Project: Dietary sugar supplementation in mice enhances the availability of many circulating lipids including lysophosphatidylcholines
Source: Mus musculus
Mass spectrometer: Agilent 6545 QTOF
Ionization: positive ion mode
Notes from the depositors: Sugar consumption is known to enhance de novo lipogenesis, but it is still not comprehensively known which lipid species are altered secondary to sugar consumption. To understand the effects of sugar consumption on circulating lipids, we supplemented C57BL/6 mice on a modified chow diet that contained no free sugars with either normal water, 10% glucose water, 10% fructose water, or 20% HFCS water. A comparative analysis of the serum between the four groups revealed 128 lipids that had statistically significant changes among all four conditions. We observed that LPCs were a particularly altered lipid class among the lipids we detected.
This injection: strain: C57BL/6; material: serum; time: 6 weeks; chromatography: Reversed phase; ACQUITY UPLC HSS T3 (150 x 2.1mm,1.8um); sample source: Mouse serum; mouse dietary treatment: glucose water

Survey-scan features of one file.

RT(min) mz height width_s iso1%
0.70 390.9 4.6e2 10 -
0.70 760.5 4.0e2 18 -
0.70 566.8 3.6e2 6 -
0.73 487.4 3.0e2 10 -
0.75 848.5 3.0e2 10 -
0.76 1254.7 4.3e2 11 -
0.85 214.9 3.5e2 14 -
0.86 529.4 3.8e2 29 -
0.91 588.8 3.0e2 6 -
0.99 412.9 4.1e2 5 -
1.01 760.5 4.2e2 17 -
1.02 390.9 4.6e2 21 -
1.02 242.9 3.3e2 2 -
1.04 764.8 3.4e2 3 -
1.07 214.9 3.1e2 7 -
1.11 804.5 3.4e2 9 -
1.13 848.5 3.8e2 9 -
1.14 242.9 3.3e2 9 -
1.14 792.8 4.0e2 10 -
1.15 716.4 3.7e2 5 -
1.17 588.8 3.5e2 11 -
1.19 515.4 5.1e2 2 -
1.19 487.4 3.8e2 5 -
1.27 768.5 1.5e3 2 37
1.27 243.2 1.1e3 4 -
1.27 322.1 9.9e2 3 -
1.27 1100.3 7.1e2 4 57
1.27 362.8 6.3e2 4 -
1.27 345.2 4.5e2 2 -
1.28 1151.3 7.6e2 4 -
1.28 1153.4 6.0e2 5 69
1.28 1347.2 5.2e2 4 -
1.28 193.1 4.2e2 8 -
1.28 243.7 3.1e2 3 -
1.29 1171.3 1.9e3 5 49
1.29 1158.3 3.2e2 3 -
1.29 848.5 3.0e2 9 -
1.30 995.3 2.1e3 5 43
1.30 325.1 1.0e3 4 -
1.30 150.1 5.3e2 4 -
1.30 585.4 4.3e2 2 -
1.31 233.1 9.0e2 5 -
1.31 185.1 9.0e2 3 -
1.31 240.1 6.7e2 4 -
1.31 339.2 4.3e2 4 -
1.31 201.1 3.6e2 2 -
1.32 176.1 1.3e3 2 -
1.32 169.1 9.5e2 7 -
1.32 302.2 9.2e2 2 -
1.32 156.1 7.5e2 3 -
1.32 153.1 4.6e2 3 -
1.32 234.1 3.6e2 2 -
1.33 151.1 1.2e3 3 -
1.33 220.9 1.1e3 2 -
1.33 176.1 1.0e3 3 -
1.33 150.1 7.4e2 2 -
1.33 174.1 7.3e2 5 -
1.33 229.1 7.0e2 4 -
1.33 188.1 6.5e2 5 -
1.33 199.1 6.5e2 7 -
1.33 168.1 5.7e2 7 -
1.33 189.1 5.6e2 3 -
1.33 182.1 5.1e2 8 -
1.33 235.1 4.9e2 6 -
1.33 211.1 4.7e2 2 -
1.33 171.1 4.3e2 3 -
1.33 189.1 4.2e2 9 -
1.33 172.1 3.7e2 3 -
1.33 404.2 1.7e3 5 28
1.33 154.1 1.6e3 4 -
1.33 198.1 1.4e3 2 -
1.33 169.1 1.2e3 3 -
1.33 196.1 1.2e3 5 -
1.33 170.1 9.8e2 3 -
1.33 241.2 9.4e2 2 -
1.33 360.2 6.3e2 4 -
1.33 175.1 5.9e2 5 -
1.33 267.1 5.5e2 5 -
1.33 197.1 5.4e2 4 -
1.33 200.1 5.1e2 4 -
1.33 216.2 4.5e2 2 -
1.33 264.9 4.5e2 2 -
1.33 187.1 4.4e2 3 -
1.33 196.1 4.2e2 5 -
1.33 230.1 3.9e2 4 -
1.33 254.2 3.5e2 4 -
1.34 305.2 1.2e3 2 -
1.34 185.1 1.2e3 3 -
1.34 302.2 9.7e2 3 -
1.34 290.2 9.4e2 4 -
1.34 179.1 9.1e2 4 -
1.34 393.2 8.8e2 2 -
1.34 437.2 8.2e2 1 -
1.34 153.1 7.6e2 7 -
1.34 262.2 6.6e2 4 -
1.34 183.1 6.2e2 2 -
1.34 212.1 5.6e2 8 -
1.34 185.2 4.3e2 2 -
1.34 187.1 3.9e2 3 -
1.34 237.1 3.4e2 4 -
1.35 232.2 1.9e3 3 -
1.35 276.1 1.4e3 3 -
1.35 167.1 1.3e3 3 -
1.35 171.1 1.2e3 4 -
1.35 152.1 1.2e3 6 -
1.35 599.4 9.7e2 3 45
1.35 578.3 7.3e2 6 -
1.35 174.1 7.3e2 5 -
1.35 181.2 7.2e2 5 -
1.35 181.1 6.9e2 6 -
1.35 534.3 6.6e2 7 -
1.35 182.1 6.1e2 5 -
1.35 622.4 5.6e2 6 -
1.35 666.4 5.6e2 6 -
1.35 172.1 4.8e2 6 -
1.35 157.1 4.4e2 5 -
1.35 157.1 4.0e2 3 -
1.35 187.1 3.9e2 4 -
1.35 164.1 3.4e2 5 -
1.35 178.1 3.2e2 8 -
1.36 229.2 1.9e3 6 -
1.36 407.2 1.8e3 4 -
1.36 297.1 1.4e3 6 -
1.36 152.1 1.3e3 5 -
1.36 169.1 1.3e3 4 -
1.36 216.1 9.7e2 3 -
1.36 446.3 9.3e2 6 -
1.36 177.1 9.2e2 3 -
1.36 402.2 8.4e2 7 -
1.36 358.2 8.4e2 6 -
1.36 155.2 7.9e2 2 -
1.36 246.2 6.8e2 3 -
1.36 314.2 6.8e2 5 -
1.36 190.1 6.0e2 5 -
1.36 506.3 5.8e2 7 -
1.36 740.5 5.6e2 6 -
1.36 201.1 5.6e2 4 -
1.36 186.1 5.3e2 4 -
1.36 197.1 5.0e2 8 -
1.36 235.2 4.9e2 2 -
1.36 421.2 4.9e2 3 -
1.36 198.1 4.7e2 5 -
1.36 209.1 4.6e2 5 -
1.36 234.2 4.2e2 6 -
1.36 710.4 3.6e2 4 -
1.37 180.1 2.1e3 5 -
1.37 217.1 2.0e3 2 -
1.37 164.1 1.7e3 5 -
1.37 154.1 1.7e3 2 -
1.37 652.4 1.6e3 6 -
1.37 696.4 1.0e3 7 49
1.37 451.2 9.7e2 5 -
1.37 197.2 7.7e2 4 -
1.37 150.1 6.9e2 5 -
1.37 151.1 5.6e2 7 -
1.37 627.3 5.0e2 4 -
1.37 253.1 5.0e2 10 -
1.37 199.2 4.7e2 5 -
1.37 226.2 4.2e2 5 -
1.37 252.2 3.6e2 6 -
1.37 265.2 3.6e2 2 -
1.37 682.4 3.5e2 3 -
1.37 225.2 3.4e2 6 -
1.37 489.3 3.4e2 3 -
1.37 173.1 3.4e2 6 -
1.38 191.0 1.7e3 7 -
1.38 242.1 1.7e3 6 -
1.38 184.1 1.6e3 3 -
1.38 341.1 1.3e3 5 -
1.38 167.0 1.3e3 3 -
1.38 253.1 9.9e2 4 -
1.38 155.2 8.7e2 2 -
1.38 539.3 7.6e2 5 -
1.38 150.1 7.5e2 8 -
1.38 215.1 6.1e2 7 -
1.38 213.2 5.0e2 4 -
1.38 168.1 4.6e2 9 -
1.38 198.2 4.4e2 4 -
1.38 208.1 4.3e2 8 -
1.38 168.2 4.1e2 3 -
1.38 222.1 3.8e2 6 -
1.38 166.1 2.1e3 6 -
1.38 214.1 2.0e3 3 -
1.38 613.3 1.4e3 5 36
1.38 177.1 1.1e3 3 -
1.38 218.1 1.0e3 3 -
1.38 490.3 9.9e2 6 -
1.38 594.4 6.8e2 6 -
1.38 429.2 6.7e2 4 40
1.38 426.2 6.5e2 2 -
1.38 392.1 6.3e2 4 -
1.38 583.3 5.1e2 5 -
1.39 176.0 1.1e3 3 -
1.39 385.1 1.1e3 5 -
1.39 657.4 9.7e2 5 37
1.39 459.3 9.1e2 7 39
1.39 495.2 8.2e2 5 -
1.39 526.3 8.0e2 5 -
1.39 170.0 6.5e2 7 -
1.39 213.1 6.3e2 9 -
1.39 555.3 5.9e2 4 -
1.39 216.2 5.9e2 5 -
1.39 550.3 5.8e2 7 -
1.39 653.4 5.3e2 5 -
1.39 243.1 5.0e2 4 -
1.39 473.2 3.7e2 2 -
1.40 433.3 1.7e3 5 -
1.40 467.2 1.1e3 4 -
1.40 180.1 9.6e2 4 -
1.40 195.1 8.9e2 6 -
1.40 511.3 7.0e2 5 -
1.40 701.4 5.4e2 4 -
1.40 638.4 4.6e2 6 -
1.40 251.1 4.1e2 8 -
1.40 547.3 3.7e2 5 -
1.40 236.2 3.6e2 6 -
1.40 745.4 3.3e2 3 -
1.40 254.2 3.2e2 4 -
1.40 643.4 3.2e2 2 -
1.40 428.3 3.0e2 3 -
1.41 176.1 1.6e3 4 -
1.41 318.2 1.2e3 6 -
1.41 565.4 1.1e3 7 -
1.41 423.2 1.1e3 5 30
1.41 162.1 8.3e2 4 -
1.41 362.2 7.4e2 5 -
1.41 246.2 7.1e2 4 -
1.41 200.0 6.5e2 4 -
1.41 462.3 6.2e2 7 -
1.41 406.2 5.5e2 5 -
1.41 296.1 3.3e2 8 -
1.42 227.0 1.8e3 4 -
1.42 183.1 1.4e3 3 -
1.42 220.1 9.5e2 3 -
1.42 164.1 6.1e2 8 -
1.42 503.3 5.4e2 6 -
1.42 225.2 4.8e2 6 -
1.43 335.2 1.9e3 5 -
1.43 188.1 1.4e3 8 -
1.43 385.3 1.0e3 2 -
1.43 418.3 8.2e2 8 -
1.43 210.1 7.9e2 4 -
1.43 768.5 5.8e2 3 58
1.43 165.1 5.5e2 3 -
1.43 304.1 3.8e2 4 -
1.43 260.2 3.1e2 5 -
1.43 291.1 2.0e3 4 -
1.43 230.1 1.9e3 4 -
1.43 379.2 1.6e3 5 22
1.43 415.3 1.5e3 8 31
1.43 190.1 1.0e3 2 -
1.43 374.2 8.3e2 5 -
1.43 497.2 8.3e2 3 -
1.43 170.1 6.0e2 8 -
1.43 211.1 5.3e2 6 -
1.43 155.1 4.7e2 11 -
1.43 434.3 4.3e2 4 -
1.43 209.1 4.0e2 10 -
1.44 216.1 1.9e3 3 -
1.44 453.2 1.5e3 4 -
1.44 156.0 1.2e3 6 -
1.44 156.1 9.8e2 3 -
1.44 271.0 7.8e2 3 -
1.44 221.1 4.9e2 10 -
1.44 330.2 3.8e2 3 -
1.45 155.1 1.9e3 3 -
1.45 177.1 1.5e3 4 -
1.45 230.2 7.2e2 5 -
1.45 333.1 6.6e2 3 -
1.45 541.3 6.1e2 3 -
1.45 490.3 4.4e2 8 -
1.45 363.2 4.4e2 3 -
1.45 534.3 3.4e2 3 -
1.46 245.1 1.4e3 3 -
1.46 289.1 7.8e2 4 -
1.46 181.1 5.7e2 11 -
1.46 430.3 3.2e2 4 -
1.47 402.3 8.2e2 3 -
1.47 319.2 7.8e2 4 -
1.47 446.3 6.7e2 3 -
1.47 184.2 6.3e2 8 -
1.47 260.2 4.5e2 7 -
1.47 267.1 4.2e2 6 -
1.48 275.1 9.2e2 4 -
1.48 233.1 8.2e2 4 -
1.48 358.2 7.5e2 5 -
1.48 233.1 6.8e2 3 -
1.48 231.1 6.1e2 7 -
1.48 314.2 5.0e2 6 -
1.48 386.2 4.1e2 7 -
1.48 303.1 4.1e2 6 -
1.48 342.2 3.6e2 2 -
1.48 264.9 7.4e2 6 -
1.48 225.2 3.5e2 3 -
1.49 192.1 6.6e2 6 -
1.50 637.3 1.9e3 2 -
1.50 245.1 6.7e2 11 -
1.51 203.1 8.4e2 3 -
1.51 391.8 4.0e2 2 -
1.52 300.7 1.1e3 4 -
1.52 242.9 8.7e2 15 -
1.53 289.2 7.5e2 6 -
1.53 340.2 7.0e2 5 -
1.53 462.8 5.8e2 7 -
1.53 434.8 5.7e2 3 -
1.53 253.2 4.9e2 8 -
1.53 356.2 4.6e2 4 -
1.53 330.2 3.9e2 2 -
1.53 267.2 3.1e2 2 -
1.53 204.1 1.1e3 6 -
1.53 193.1 7.3e2 5 -
1.53 384.2 6.2e2 3 -
1.53 191.1 5.8e2 4 -
1.53 250.2 5.0e2 4 -
1.53 202.2 4.9e2 7 -
1.53 186.2 4.8e2 3 -
1.53 428.2 4.3e2 3 -
1.53 416.3 4.0e2 2 -
1.53 372.3 3.1e2 5 -
1.54 351.2 2.0e3 4 -
1.54 215.1 1.1e3 2 -
1.54 567.4 5.1e2 2 -
1.54 281.0 3.8e2 10 -
1.54 430.3 3.8e2 2 -
1.55 236.2 7.7e2 3 -
1.55 334.7 5.3e2 5 -
1.55 504.3 5.3e2 4 -
1.55 456.8 4.2e2 8 -
1.55 474.3 3.2e2 2 -
1.56 1051.7 1.5e3 4 66
1.56 351.6 9.9e2 5 -
1.56 576.4 6.2e2 6 -
1.56 218.2 5.9e2 5 -
1.56 267.1 3.7e2 4 -
1.56 312.2 3.4e2 4 -
1.56 585.4 3.2e2 2 -
1.57 215.1 1.1e3 2 -
1.57 170.1 4.4e2 4 -
1.57 576.9 4.1e2 3 -
1.57 180.1 3.4e2 8 -
1.58 728.4 3.3e2 3 -
1.58 320.2 6.0e2 5 -
1.58 241.1 4.4e2 4 -
1.58 236.9 4.3e2 7 -
1.58 204.2 4.3e2 5 -
1.58 179.1 3.3e2 5 -
1.58 632.8 3.2e2 6 -
1.59 287.1 8.0e2 5 -
1.59 440.9 8.0e2 16 -
1.59 237.1 6.8e2 6 -
1.59 638.8 5.3e2 17 -
1.59 670.4 4.9e2 5 -
1.59 434.9 4.1e2 8 -
1.59 444.3 3.7e2 7 -
1.59 472.3 3.4e2 5 -
1.60 238.1 8.6e2 7 -
1.60 345.2 8.3e2 4 -
1.60 570.3 3.9e2 5 -
1.60 400.3 3.8e2 7 -
1.60 257.2 3.7e2 4 -
1.60 804.5 3.7e2 8 -
1.60 488.3 3.4e2 4 -
1.61 296.2 1.3e3 3 -
1.61 197.1 8.0e2 6 -
1.61 616.8 6.4e2 24 -
1.61 288.2 3.9e2 4 -
1.61 596.4 3.8e2 2 -
1.61 543.3 3.6e2 6 -
1.62 159.1 1.2e3 7 -
1.62 184.2 8.3e2 7 -
1.62 195.1 5.4e2 10 -
1.62 252.2 4.0e2 5 -
1.62 151.1 3.6e2 6 -
1.62 848.5 3.4e2 3 -
1.62 610.8 3.4e2 9 -
1.62 211.1 9.9e2 8 -
1.62 323.2 4.3e2 5 -
1.62 640.4 3.6e2 4 -
1.62 317.2 3.4e2 3 -
1.63 251.1 9.1e2 7 -
1.63 205.1 3.9e2 5 -
1.63 329.2 3.7e2 3 -
1.63 267.2 3.1e2 10 -
1.64 309.2 1.4e3 3 -
1.64 251.2 5.6e2 7 -
1.65 296.2 1.8e3 3 -
1.65 273.2 1.7e3 7 -
1.65 257.1 1.2e3 7 -
1.65 760.5 3.7e2 8 -
1.65 892.5 3.2e2 8 -
1.65 344.2 3.1e2 6 -
1.66 165.1 4.3e2 5 -
1.66 584.4 3.1e2 3 -
1.66 278.2 3.1e2 5 -
1.67 309.2 1.5e3 2 -
1.68 212.2 3.6e2 6 -
1.69 990.7 3.5e2 10 -
1.70 446.3 6.1e2 8 -
1.70 814.8 3.4e2 13 -
1.71 220.1 1.9e3 4 19
